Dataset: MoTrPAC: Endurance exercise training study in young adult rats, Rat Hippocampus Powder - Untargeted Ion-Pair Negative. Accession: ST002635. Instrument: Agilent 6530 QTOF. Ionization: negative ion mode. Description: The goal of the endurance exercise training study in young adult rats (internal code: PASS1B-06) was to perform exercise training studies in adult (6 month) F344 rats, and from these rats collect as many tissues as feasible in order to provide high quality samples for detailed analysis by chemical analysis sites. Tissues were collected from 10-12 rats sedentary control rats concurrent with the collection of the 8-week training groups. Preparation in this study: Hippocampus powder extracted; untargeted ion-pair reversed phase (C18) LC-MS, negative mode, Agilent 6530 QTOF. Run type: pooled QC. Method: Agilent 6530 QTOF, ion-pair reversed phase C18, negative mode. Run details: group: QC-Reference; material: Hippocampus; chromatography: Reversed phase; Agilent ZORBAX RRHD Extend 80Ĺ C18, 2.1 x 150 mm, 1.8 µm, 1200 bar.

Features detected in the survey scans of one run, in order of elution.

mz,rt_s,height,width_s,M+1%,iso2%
644.991,118,1.2e3,10,-,-
640.969,119,1.8e3,10,-,-
614.923,119,1.2e3,9,-,-
734.927,119,1.1e3,17,-,-
603.988,119,1.0e3,13,-,-
632.890,119,9.8e2,13,-,-
374.993,120,2.7e3,12,-,-
558.968,120,1.7e3,16,-,-
562.989,120,1.7e3,20,-,-
796.961,120,1.5e3,16,-,-
476.964,120,1.3e3,20,-,-
662.988,120,1.2e3,9,-,-
446.003,120,1.2e3,22,-,-
716.955,120,1.0e3,13,-,-
722.972,120,9.6e2,14,-,-
814.944,120,9.5e2,7,-,-
556.971,121,3.4e3,20,-,-
480.985,121,3.1e3,20,-,-
456.995,121,2.7e3,16,-,-
545.015,121,2.4e3,19,-,-
621.000,121,2.4e3,16,-,-
592.935,121,1.8e3,12,-,-
478.986,121,1.4e3,16,-,-
554.971,121,1.0e3,17,-,-
621.965,121,9.9e2,4,-,-
564.993,121,9.5e2,16,-,-
398.982,122,2.2e3,11,-,-
299.006,122,1.8e3,28,-,-
580.985,122,1.1e3,10,-,-
587.003,122,1.1e3,16,-,-
732.934,123,1.6e3,17,-,-
528.005,123,1.4e3,24,-,-
714.961,123,1.3e3,17,68,-
814.930,123,1.1e3,16,-,-
600.951,123,1.1e3,8,-,-
656.954,124,1.7e3,11,-,-
505.001,124,1.6e3,9,-,-
510.935,124,1.5e3,14,-,-
482.981,124,1.5e3,24,-,-
627.017,124,1.4e3,15,-,-
598.958,124,1.4e3,28,-,-
658.945,124,1.3e3,15,-,-
557.975,124,1.2e3,10,-,-
422.998,124,1.2e3,23,-,-
498.980,124,1.2e3,11,-,-
532.924,124,1.1e3,8,-,-
463.012,125,3.9e3,19,-,-
538.998,125,3.1e3,19,24,-
381.010,125,3.0e3,20,-,-
638.973,125,2.8e3,16,38,-
474.968,125,2.6e3,19,-,-
632.956,125,1.5e3,16,-,-
516.955,125,1.3e3,17,-,-
778.926,125,9.9e2,12,-,-
574.950,126,2.2e3,17,-,-
703.006,126,1.6e3,11,-,-
234.976,126,1.5e3,14,-,-
392.965,126,1.4e3,27,-,-
442.040,128,1.4e3,11,-,-
420.059,128,1.3e3,12,-,-
491.132,130,2.5e3,9,-,-
460.013,130,1.0e3,11,-,-
415.148,131,2.0e3,8,-,-
536.204,131,1.2e3,9,-,-
409.129,132,2.5e3,7,-,-
383.127,132,1.9e3,6,-,-
486.223,132,1.8e3,8,-,-
497.154,132,1.7e3,8,-,-
427.101,132,1.6e3,5,-,-
459.116,132,1.5e3,7,-,-
360.130,133,3.5e3,8,-,-
333.143,133,2.4e3,7,-,-
562.205,133,1.4e3,5,-,-
310.150,133,1.4e3,5,-,-
568.225,133,1.4e3,5,-,-
710.044,133,1.3e3,15,-,-
513.117,133,1.2e3,10,-,-
518.249,133,1.1e3,5,-,-
79.959,133,9.7e2,9,-,-
480.201,134,1.7e3,7,-,-
530.185,134,1.5e3,8,-,-
338.054,134,1.1e3,11,-,-
509.105,134,1.0e3,8,-,-
579.156,134,9.6e2,7,-,-
558.077,134,9.5e2,15,-,-
616.092,135,1.5e3,12,-,-
467.049,135,1.3e3,18,-,-
179.056,135,1.2e3,35,-,-
556.972,137,2.3e3,6,-,-
621.009,137,1.0e3,11,-,-
446.066,139,1.9e3,16,-,-
458.104,139,1.7e3,24,-,-
634.062,139,1.4e3,13,-,-
630.040,139,1.2e3,17,-,-
704.028,139,1.1e3,20,-,-
534.086,140,2.8e3,20,-,-
470.056,140,2.7e3,21,-,-
376.099,140,2.2e3,15,-,-
208.986,140,1.2e3,45,-,-
554.059,140,1.1e3,15,-,-
543.040,140,1.1e3,10,-,-
452.083,141,3.7e3,16,-,-
628.045,141,2.0e3,25,-,-
629.154,141,1.5e3,8,-,-
539.009,141,1.3e3,7,-,-
698.110,141,1.3e3,9,-,-
523.057,141,1.2e3,9,-,-
549.051,141,1.2e3,23,-,-
626.041,141,1.1e3,13,-,-
617.053,141,1.1e3,7,-,-
465.145,142,2.7e3,7,-,-
618.221,142,2.2e3,8,-,-
261.979,142,2.1e3,17,-,-
453.193,142,2.1e3,9,-,-
423.084,142,1.8e3,5,-,-
417.065,142,1.7e3,7,-,-
467.140,142,1.6e3,6,-,-
682.255,142,1.5e3,7,-,-
271.004,142,1.5e3,30,-,-
215.065,142,1.4e3,8,-,-
535.109,142,1.4e3,15,-,-
114.935,142,1.3e3,21,-,-
577.096,142,1.2e3,6,-,-
621.132,142,9.9e2,4,-,-
130.088,143,4.0e3,9,-,-
442.262,143,3.9e3,7,-,-
600.249,143,3.5e3,7,-,-
277.084,143,3.3e3,8,-,-
212.091,143,3.3e3,11,-,-
541.128,143,2.9e3,10,-,-
583.299,143,2.5e3,7,-,-
536.219,143,2.5e3,7,-,-
371.186,143,2.4e3,8,-,-
705.137,143,2.3e3,9,-,-
605.159,143,2.2e3,20,-,-
683.274,143,2.1e3,7,-,-
377.122,143,1.9e3,8,-,-
454.217,143,1.9e3,6,-,-
601.270,143,1.9e3,5,-,-
558.164,143,1.9e3,5,-,-
543.129,143,1.8e3,9,-,-
218.111,143,1.8e3,10,-,-
689.294,143,1.7e3,5,-,-
588.212,143,1.6e3,5,-,-
464.038,143,1.5e3,22,-,-
625.130,143,1.4e3,8,-,-
765.278,143,1.4e3,5,-,-
701.100,143,1.4e3,6,-,-
776.209,143,1.4e3,6,-,-
294.096,143,1.2e3,20,-,-
582.176,143,1.2e3,7,-,-
583.238,143,1.2e3,4,-,-
539.127,143,1.2e3,9,-,-
847.282,143,1.1e3,5,-,-
752.216,143,9.9e2,6,-,-
610.197,143,9.5e2,7,-,-
594.231,144,3.6e3,7,42,-
459.125,144,3.6e3,9,-,-
530.198,144,2.8e3,7,-,-
368.077,144,2.8e3,12,-,-
623.133,144,2.7e3,11,-,-
595.339,144,2.6e3,5,-,-
524.265,144,2.6e3,8,-,-
549.216,144,2.5e3,7,-,-
547.150,144,2.4e3,10,-,-
612.201,144,2.4e3,6,-,-
671.322,144,2.2e3,5,-,-
402.159,144,2.2e3,8,-,-
694.206,144,2.2e3,8,44,60
310.150,144,2.1e3,7,-,-
607.292,144,2.0e3,5,-,-
561.171,144,2.0e3,5,-,-
115.921,144,1.9e3,18,-,-
448.192,144,1.8e3,6,-,-
136.108,144,1.7e3,14,-,-
625.201,144,1.7e3,7,-,-
430.161,144,1.6e3,6,-,-
517.139,144,1.6e3,11,-,-
588.106,144,1.6e3,6,-,-
576.163,144,1.6e3,7,-,-
700.227,144,1.5e3,8,-,-
611.176,144,1.4e3,13,-,-
696.277,144,1.4e3,6,-,-
702.292,144,1.4e3,5,-,-
567.191,144,1.3e3,7,-,-
677.341,144,1.3e3,5,-,-
532.200,144,1.3e3,4,-,-
606.270,144,1.3e3,7,-,-
649.192,144,1.3e3,7,-,-
534.218,144,1.3e3,6,-,-
687.165,144,1.2e3,7,-,-
564.180,144,1.2e3,5,-,-
306.052,144,1.1e3,7,-,-
549.146,144,1.1e3,6,-,-
375.121,144,1.0e3,7,-,-
452.213,144,1.0e3,6,-,-
574.095,144,1.0e3,8,-,-
538.122,144,1.0e3,6,-,-
647.170,144,9.7e2,7,-,-
529.176,145,2.9e3,11,-,-
